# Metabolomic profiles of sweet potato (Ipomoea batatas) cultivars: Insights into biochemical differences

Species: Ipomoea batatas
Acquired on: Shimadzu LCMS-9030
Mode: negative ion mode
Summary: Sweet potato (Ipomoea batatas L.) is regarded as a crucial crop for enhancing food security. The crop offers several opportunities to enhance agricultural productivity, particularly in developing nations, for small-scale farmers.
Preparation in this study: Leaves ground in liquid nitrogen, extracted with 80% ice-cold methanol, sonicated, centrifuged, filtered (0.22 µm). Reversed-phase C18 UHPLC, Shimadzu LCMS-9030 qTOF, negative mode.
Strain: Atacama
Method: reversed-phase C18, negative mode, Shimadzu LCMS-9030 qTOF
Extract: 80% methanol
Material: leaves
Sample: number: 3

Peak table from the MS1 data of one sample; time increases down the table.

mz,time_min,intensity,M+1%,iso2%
777.1711,3.88,1.3e3,-,-
977.2393,3.88,1.1e3,-,-
985.2439,3.88,1.0e3,-,-
753.6089,3.88,2.2e3,-,-
628.1133,3.88,1.7e3,-,-
512.0982,3.88,1.4e3,-,-
863.2113,3.88,1.2e3,-,-
913.2455,3.88,1.2e3,-,-
173.0451,3.88,1.1e3,-,-
473.1095,3.89,4.1e3,32,-
861.2386,3.89,1.6e3,-,-
519.1653,3.89,1.4e3,-,-
517.7846,3.89,1.3e3,48,-
517.1757,3.89,1.1e3,-,-
517.3414,3.89,1.1e3,-,-
512.7474,3.89,1.0e3,-,-
839.2068,3.89,4.2e3,-,-
551.0969,3.89,3.6e3,-,-
515.0387,3.89,3.4e3,-,-
963.2602,3.89,2.0e3,48,-
514.9523,3.89,1.1e3,-,-
869.1899,3.90,4.1e3,-,-
516.6353,3.90,3.7e3,-,-
627.1960,3.90,2.5e3,-,-
516.9039,3.90,1.5e3,-,-
447.1333,3.90,1.5e3,-,-
755.1859,3.90,1.2e3,-,-
605.1149,3.90,1.2e3,-,-
943.1963,3.90,1.0e3,-,-
860.2392,3.90,2.8e3,-,-
989.2395,3.90,2.0e3,49,-
300.0274,3.90,1.0e3,-,-
753.1083,3.90,2.3e3,60,-
354.0235,3.90,1.9e3,-,-
840.2107,3.90,1.8e3,-,-
881.1272,3.90,1.7e3,62,-
710.1814,3.90,1.4e3,-,-
821.1082,3.90,1.4e3,-,-
823.2097,3.90,1.2e3,-,-
629.1115,3.90,1.1e3,-,-
899.2266,3.91,2.0e3,-,-
573.0712,3.91,1.6e3,-,-
516.2615,3.91,1.3e3,-,-
633.0563,3.91,1.3e3,-,-
901.1862,3.91,1.2e3,-,-
531.0775,3.91,1.2e3,-,-
515.6831,3.91,2.6e3,-,-
870.1888,3.91,1.7e3,-,-
628.2013,3.91,1.0e3,-,-
442.1460,3.91,1.0e3,-,-
992.6674,3.91,9.8e2,92,-
869.2033,3.92,3.4e3,47,-
779.1877,3.92,3.2e3,49,-
734.1008,3.92,2.1e3,75,-
519.1954,3.92,1.7e3,-,-
371.0777,3.92,1.6e3,-,-
539.1076,3.92,1.6e3,-,-
511.1860,3.92,1.4e3,-,-
926.1553,3.92,1.2e3,-,-
863.1734,3.92,3.1e3,-,-
507.1057,3.92,2.2e3,-,-
377.1823,3.92,1.9e3,-,-
525.1061,3.92,1.3e3,-,-
406.0607,3.92,1.2e3,-,-
629.1920,3.92,1.2e3,-,-
857.2032,3.92,1.0e3,-,-
709.1776,3.92,3.3e3,-,-
611.1181,3.92,1.5e3,-,-
464.2593,3.92,1.2e3,-,-
727.0936,3.92,1.2e3,-,-
552.1008,3.92,1.1e3,-,-
596.1372,3.92,1.1e3,61,-
992.1651,3.92,1.0e3,-,-
583.1079,3.92,9.6e2,-,-
357.1554,3.93,1.1e3,-,-
441.1431,3.93,4.0e3,-,-
339.1088,3.93,2.9e3,-,-
865.1845,3.93,2.1e3,-,-
553.1607,3.93,1.7e3,-,-
364.9979,3.93,1.5e3,-,-
512.9623,3.93,1.3e3,-,-
614.0380,3.93,1.2e3,-,-
531.0738,3.93,1.0e3,-,-
469.0317,3.93,9.6e2,-,-
463.2556,3.93,3.3e3,-,-
510.0912,3.93,1.3e3,-,-
541.0670,3.93,1.1e3,-,-
995.3235,3.93,1.0e3,-,-
471.1912,3.93,1.0e3,-,-
495.0436,3.94,3.7e3,52,-
542.1318,3.94,2.5e3,-,-
479.1969,3.94,2.2e3,-,-
463.2197,3.94,1.2e3,-,-
787.1752,3.94,1.2e3,-,-
473.2033,3.94,1.0e3,-,-
594.1558,3.94,2.6e3,-,-
649.1572,3.94,2.3e3,-,-
475.2192,3.94,2.0e3,-,-
433.0921,3.94,1.4e3,-,-
367.0130,3.94,1.4e3,-,-
